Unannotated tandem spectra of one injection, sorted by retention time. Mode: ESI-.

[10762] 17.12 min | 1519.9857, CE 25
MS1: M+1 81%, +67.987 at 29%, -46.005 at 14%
152.995/20.1
163.027/9.7
255.234/29.9
262.064/10.7
281.250/100.0
340.110/13.1
417.243/14.1
474.073/11.6
1452.000/37.6

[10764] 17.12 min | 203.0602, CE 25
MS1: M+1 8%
99.925/3.8
112.075/3.1
114.938/17.2
115.920/4.9
118.966/11.5
156.999/5.7
158.892/3.2
158.997/4.7
160.892/11.7
161.013/100.0
203.060/26.4

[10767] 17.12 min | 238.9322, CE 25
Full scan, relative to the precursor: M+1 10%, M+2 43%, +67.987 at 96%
102.956/100.0
111.008/3.3
112.985/9.5
170.113/3.2
171.103/4.3
195.140/7.7
223.030/4.1

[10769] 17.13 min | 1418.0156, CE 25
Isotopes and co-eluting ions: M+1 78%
78.958/50.0
96.969/7.9
152.996/65.5
215.984/5.6
255.234/100.0
255.262/6.2
269.250/61.9
281.249/73.8
295.266/10.4
391.228/37.5
405.244/19.8
409.238/15.4
417.240/14.8
419.253/5.1
423.256/9.1
673.483/29.0
687.499/32.7
1418.022/17.8

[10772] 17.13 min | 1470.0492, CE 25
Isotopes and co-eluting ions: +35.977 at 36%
78.958/24.4
152.995/44.7
216.156/6.6
279.234/7.6
281.249/100.0
282.252/8.8
282.721/8.6
295.265/20.8
300.261/6.2
417.240/32.6
435.247/10.1
451.076/6.7
699.499/12.6
713.515/12.1
851.267/6.4
891.597/7.3
1141.656/7.1
1470.052/10.8

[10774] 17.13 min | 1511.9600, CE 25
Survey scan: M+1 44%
77.175/47.0
93.251/56.5
149.493/68.8
153.936/47.8
214.482/63.5
214.502/100.0
255.235/62.5
480.758/56.2
654.369/58.7
1157.541/72.0
1445.856/66.8

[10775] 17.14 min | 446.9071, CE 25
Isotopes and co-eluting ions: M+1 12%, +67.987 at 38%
174.956/100.0
242.944/31.1
311.170/11.1

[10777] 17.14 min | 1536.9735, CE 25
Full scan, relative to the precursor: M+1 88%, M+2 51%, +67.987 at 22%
84.662/31.6
114.668/26.5
148.403/28.4
281.250/100.0
342.585/37.2
612.016/34.7
1016.353/34.4
1097.482/36.0
1121.212/37.0

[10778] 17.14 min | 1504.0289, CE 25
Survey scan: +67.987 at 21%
105.182/26.0
110.889/26.7
116.363/28.2
152.107/29.2
152.996/36.0
162.328/34.6
217.834/43.3
281.250/100.0
364.176/34.0
487.909/26.4
637.838/26.6
1073.114/29.0

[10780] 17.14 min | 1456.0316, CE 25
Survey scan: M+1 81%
78.958/21.2
152.995/33.9
279.234/7.7
281.250/100.0
283.266/8.0
417.243/28.4
435.253/10.6
699.500/20.3
1456.034/7.6

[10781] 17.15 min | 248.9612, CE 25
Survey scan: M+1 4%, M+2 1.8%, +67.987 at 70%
112.985/100.0

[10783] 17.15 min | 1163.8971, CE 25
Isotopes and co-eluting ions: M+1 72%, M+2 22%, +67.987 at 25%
112.985/100.0
301.904/16.1
419.480/5.9
563.420/4.8
824.608/5.9
836.369/5.2

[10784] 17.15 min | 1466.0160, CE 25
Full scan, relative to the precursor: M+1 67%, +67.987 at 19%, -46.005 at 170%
78.958/12.3
152.995/38.4
255.234/23.5
266.168/10.5
267.234/14.0
269.250/18.5
281.250/100.0
295.264/16.5
300.197/11.9
857.475/18.1
1037.044/12.7
1465.998/41.6

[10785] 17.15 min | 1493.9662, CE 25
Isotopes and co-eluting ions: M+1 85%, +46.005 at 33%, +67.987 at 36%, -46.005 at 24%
90.966/13.1
152.996/23.1
217.898/14.7
255.234/60.0
281.250/100.0
417.242/17.7
454.201/15.3
477.963/13.6
831.457/33.4
1425.990/54.4
1469.089/16.4

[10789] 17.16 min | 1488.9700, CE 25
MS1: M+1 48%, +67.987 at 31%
104.133/91.3
110.084/78.0
131.167/84.5
217.828/98.2
231.225/89.8
401.358/88.2
437.414/95.8
520.260/88.5
1259.090/100.0
1358.126/98.3

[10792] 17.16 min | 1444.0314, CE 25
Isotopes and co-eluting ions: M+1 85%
78.958/28.3
96.969/3.9
152.996/53.8
255.234/23.7
267.234/7.0
269.249/26.1
281.250/100.0
282.253/4.8
283.265/8.1
295.266/16.0
391.227/6.7
405.244/9.2
417.242/21.2
435.252/6.9
687.510/10.2
699.496/13.1
713.521/4.4
1444.017/13.2

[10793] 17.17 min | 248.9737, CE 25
112.985/100.0
248.974/92.7

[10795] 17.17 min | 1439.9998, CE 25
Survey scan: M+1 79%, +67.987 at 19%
78.958/26.6
107.995/13.5
152.995/55.9
216.044/14.8
216.065/17.2
255.234/95.2
267.234/29.7
269.250/58.7
279.233/15.4
281.250/100.0
295.265/16.7
391.226/19.0
448.144/14.1
831.464/25.3
845.475/31.3
955.435/16.0
1186.063/17.9
1440.004/70.7

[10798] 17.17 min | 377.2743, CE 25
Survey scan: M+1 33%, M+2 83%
82.042/33.7
83.875/30.1
104.953/100.0
149.436/30.2
271.634/30.8

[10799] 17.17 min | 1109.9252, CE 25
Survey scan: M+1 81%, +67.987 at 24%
97.878/13.5
115.887/13.7
168.043/35.5
281.251/18.0
283.265/45.3
411.944/16.9
765.631/65.3
1049.898/100.0

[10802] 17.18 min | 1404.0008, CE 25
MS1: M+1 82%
78.958/29.1
96.969/3.9
152.996/49.3
255.234/100.0
281.250/54.6
283.265/3.1
391.227/39.2
409.238/14.9
417.242/9.8
673.484/38.6
729.511/4.3
809.478/4.6
1403.994/14.9

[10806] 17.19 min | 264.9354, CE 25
96.959/17.4
112.985/100.0
215.189/7.4
215.209/9.4
251.955/6.1

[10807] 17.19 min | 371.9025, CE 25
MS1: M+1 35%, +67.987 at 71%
75.118/18.4
215.227/28.6
235.926/100.0
243.785/21.5

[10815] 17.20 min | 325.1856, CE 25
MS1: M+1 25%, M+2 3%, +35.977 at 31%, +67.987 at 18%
146.960/2.0
170.113/1.4
189.007/7.2
216.079/1.7
325.185/100.0

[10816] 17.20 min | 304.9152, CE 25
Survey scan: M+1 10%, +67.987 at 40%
146.961/14.9
174.956/100.0
301.948/4.8
304.917/3.5

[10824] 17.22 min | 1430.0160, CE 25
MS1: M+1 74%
78.958/28.5
96.969/3.7
152.996/49.8
253.218/11.6
255.234/44.8
281.250/100.0
282.253/7.1
283.264/7.3
389.211/3.4
391.227/15.7
409.238/5.0
417.243/23.2
435.255/8.5
673.486/15.0
699.500/15.4
729.514/3.2
1430.004/11.9

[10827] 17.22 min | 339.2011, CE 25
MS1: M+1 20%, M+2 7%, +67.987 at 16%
203.936/2.6
255.937/2.4
260.040/2.1
339.201/100.0

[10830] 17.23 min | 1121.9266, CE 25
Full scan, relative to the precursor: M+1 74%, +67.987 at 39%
79.109/23.6
168.042/38.2
281.250/75.3
283.267/41.7
301.950/50.4
406.250/25.8
779.650/48.8
1061.908/100.0

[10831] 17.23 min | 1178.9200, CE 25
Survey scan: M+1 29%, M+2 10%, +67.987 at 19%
112.985/100.0
125.042/16.5
547.736/20.7
579.725/16.0
876.582/16.9
1152.682/16.2

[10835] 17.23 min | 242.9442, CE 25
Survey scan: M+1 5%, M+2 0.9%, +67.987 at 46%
146.961/26.4
174.956/100.0

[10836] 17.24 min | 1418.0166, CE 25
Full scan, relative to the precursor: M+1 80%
78.958/44.3
152.995/72.3
215.983/9.3
255.234/100.0
269.251/49.0
281.249/53.1
282.251/7.6
283.265/7.7
295.265/15.0
391.227/31.4
405.243/20.1
409.237/13.8
417.242/13.1
419.261/7.0
644.040/7.0
673.484/27.2
687.498/21.4
1418.024/16.6

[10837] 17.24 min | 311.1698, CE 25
146.961/7.6
174.956/100.0
242.945/3.7
311.170/70.3

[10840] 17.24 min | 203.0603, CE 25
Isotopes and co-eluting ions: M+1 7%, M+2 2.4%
114.938/16.7
118.966/10.9
156.999/7.6
158.997/4.3
160.892/10.5
161.013/100.0
203.060/24.6

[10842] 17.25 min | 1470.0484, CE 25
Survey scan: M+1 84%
78.958/21.9
152.996/38.7
216.793/19.4
281.250/100.0
283.264/13.6
295.265/19.3
417.241/19.4
615.575/11.0
699.511/18.1
713.517/14.6
943.049/12.2
1408.662/12.2
1470.067/13.0

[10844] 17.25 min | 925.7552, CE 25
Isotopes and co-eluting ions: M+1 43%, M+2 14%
76.446/100.0
80.884/94.7
93.448/91.0
119.328/85.0
208.142/99.1

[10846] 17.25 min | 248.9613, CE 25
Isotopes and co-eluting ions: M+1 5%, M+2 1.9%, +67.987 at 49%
112.985/100.0

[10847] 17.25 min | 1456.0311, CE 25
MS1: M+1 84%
78.958/23.8
96.969/3.3
152.996/38.3
253.217/3.1
255.234/5.4
279.235/10.4
281.250/100.0
282.254/5.3
283.264/7.0
301.953/3.6
417.243/26.8
419.256/3.5
435.252/10.1
699.499/18.9
835.494/3.2

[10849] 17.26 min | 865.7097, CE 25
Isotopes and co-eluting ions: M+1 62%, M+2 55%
81.099/100.0
85.930/74.9
163.993/83.5
219.864/88.6

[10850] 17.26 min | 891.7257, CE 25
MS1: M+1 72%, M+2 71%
86.867/40.4
119.977/39.2
301.903/100.0
420.415/42.5
630.941/45.8

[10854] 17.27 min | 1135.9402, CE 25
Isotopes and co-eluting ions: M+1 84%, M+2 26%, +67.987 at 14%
150.153/32.1
179.832/31.9
212.214/35.3
1075.903/100.0

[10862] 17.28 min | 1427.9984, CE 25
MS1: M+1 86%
78.958/33.1
152.996/49.0
253.218/36.6
255.235/21.9
279.234/14.7
281.250/100.0
282.253/7.6
366.777/4.5
389.213/15.3
391.227/8.7
407.224/6.1
417.242/27.1
435.255/8.3
671.466/15.6
673.500/5.2
699.496/23.3
1427.982/17.2

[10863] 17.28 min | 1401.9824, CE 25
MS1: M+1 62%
78.958/42.3
152.996/72.9
197.006/12.3
215.219/14.0
253.219/89.5
255.234/53.6
268.854/12.0
281.250/100.0
282.253/14.6
389.213/37.8
391.227/32.0
417.241/17.1
533.672/13.2
671.469/20.2
673.489/30.5
844.508/13.0
903.812/15.3
1052.113/13.6

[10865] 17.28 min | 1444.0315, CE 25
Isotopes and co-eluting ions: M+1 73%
77.957/8.9
78.958/28.7
152.996/57.9
255.234/27.8
269.249/14.1
281.250/100.0
295.265/11.9
328.054/11.7
417.244/26.1
699.501/12.0

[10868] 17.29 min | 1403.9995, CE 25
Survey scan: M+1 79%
78.958/30.5
96.969/3.9
152.995/46.6
253.220/5.5
255.234/100.0
281.250/54.8
282.254/3.8
377.245/3.8
391.225/40.8
409.238/16.5
417.242/12.2
673.484/37.0
826.898/3.8
1404.012/19.6

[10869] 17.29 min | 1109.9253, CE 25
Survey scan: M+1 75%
78.958/7.7
108.914/8.2
168.043/32.8
215.985/14.4
268.104/8.6
281.250/30.5
283.265/31.2
295.268/9.2
528.707/7.5
661.415/8.3
695.544/8.2
753.626/8.8
765.629/32.3
767.646/29.7
785.661/9.0
1049.900/100.0

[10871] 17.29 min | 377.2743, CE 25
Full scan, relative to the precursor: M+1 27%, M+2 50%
86.590/100.0
96.844/93.5
119.809/95.7
225.753/96.3

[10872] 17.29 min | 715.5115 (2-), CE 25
87.463/4.3
151.972/4.6
152.995/8.7
217.895/7.0
255.233/31.2
281.250/100.0
282.253/19.0
283.266/24.9
391.228/14.8
417.242/11.5
419.259/9.5
422.741/5.3
715.501/5.7
821.999/5.0
1015.360/6.3
1375.916/5.1

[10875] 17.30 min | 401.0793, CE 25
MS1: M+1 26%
278.301/34.9
306.028/32.6
313.101/55.9
331.113/100.0
357.091/56.5
397.269/33.4

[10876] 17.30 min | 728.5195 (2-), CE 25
117.716/4.6
118.011/4.6
152.995/7.5
255.232/5.8
281.249/100.0
282.253/19.9
283.263/12.6
417.243/9.1
523.070/6.3
726.404/5.6
1397.016/5.7
1457.218/6.3

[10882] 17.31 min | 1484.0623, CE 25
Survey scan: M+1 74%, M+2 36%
78.958/25.0
152.996/57.0
219.069/9.2
250.183/8.5
253.218/10.8
281.249/100.0
283.263/12.9
301.951/24.5
309.282/35.7
417.245/25.3
419.255/10.8
445.279/10.3
530.671/9.1
699.499/15.1
727.531/15.7
894.172/9.1
894.607/11.3
1229.764/11.0

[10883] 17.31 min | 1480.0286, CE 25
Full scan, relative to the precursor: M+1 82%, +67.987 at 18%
84.926/9.3
152.995/24.2
279.236/13.4
281.250/100.0
282.252/15.8
283.265/37.8
417.243/13.9
461.041/10.3
497.950/10.8
857.468/13.8
1062.040/12.3
1480.025/29.5

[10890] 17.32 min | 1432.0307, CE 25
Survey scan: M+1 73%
78.958/51.1
96.969/6.0
152.995/79.6
215.785/5.9
255.234/83.4
256.238/4.8
281.250/100.0
282.253/12.8
283.265/74.0
391.226/38.7
409.235/16.5
417.242/17.7
419.259/32.2
437.272/11.8
673.483/26.2
701.515/29.4
837.500/6.0
1432.022/25.5

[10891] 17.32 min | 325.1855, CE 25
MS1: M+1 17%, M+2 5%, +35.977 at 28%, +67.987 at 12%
90.403/1.7
291.611/1.8
325.185/100.0

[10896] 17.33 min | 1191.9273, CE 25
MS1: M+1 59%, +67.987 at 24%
86.528/6.1
88.540/5.9
91.197/7.0
92.023/6.1
102.755/6.5
112.985/100.0
180.263/6.0
198.610/7.0
253.607/6.4
300.579/5.8
395.231/7.2

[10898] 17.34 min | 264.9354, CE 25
96.959/15.8
112.985/100.0
161.041/8.7

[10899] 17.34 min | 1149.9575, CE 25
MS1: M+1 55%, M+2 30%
164.799/29.1
209.829/34.7
309.280/70.9
367.910/34.1
489.093/36.5
748.465/35.2
779.648/67.6
1089.932/100.0
1097.214/42.0

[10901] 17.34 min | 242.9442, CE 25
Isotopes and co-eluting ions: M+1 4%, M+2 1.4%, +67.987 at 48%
146.961/25.0
174.956/100.0

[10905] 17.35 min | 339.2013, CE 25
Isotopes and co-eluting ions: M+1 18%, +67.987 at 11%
101.116/2.5
112.985/2.5
202.965/3.2
203.938/3.1
244.049/2.5
330.401/2.4
339.201/100.0

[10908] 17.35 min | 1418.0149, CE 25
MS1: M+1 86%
78.958/43.7
152.996/80.3
255.234/90.1
269.250/50.9
281.249/100.0
437.236/27.9
687.502/46.6
785.000/32.2
1345.174/33.9

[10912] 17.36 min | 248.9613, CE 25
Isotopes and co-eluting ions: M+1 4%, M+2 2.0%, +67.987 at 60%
112.985/100.0

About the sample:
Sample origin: Homo sapiens
MS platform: ABI Sciex 6600 TripleTOF
Strain: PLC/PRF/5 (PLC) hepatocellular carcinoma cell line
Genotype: wild type
Material: Cultured cells
Sample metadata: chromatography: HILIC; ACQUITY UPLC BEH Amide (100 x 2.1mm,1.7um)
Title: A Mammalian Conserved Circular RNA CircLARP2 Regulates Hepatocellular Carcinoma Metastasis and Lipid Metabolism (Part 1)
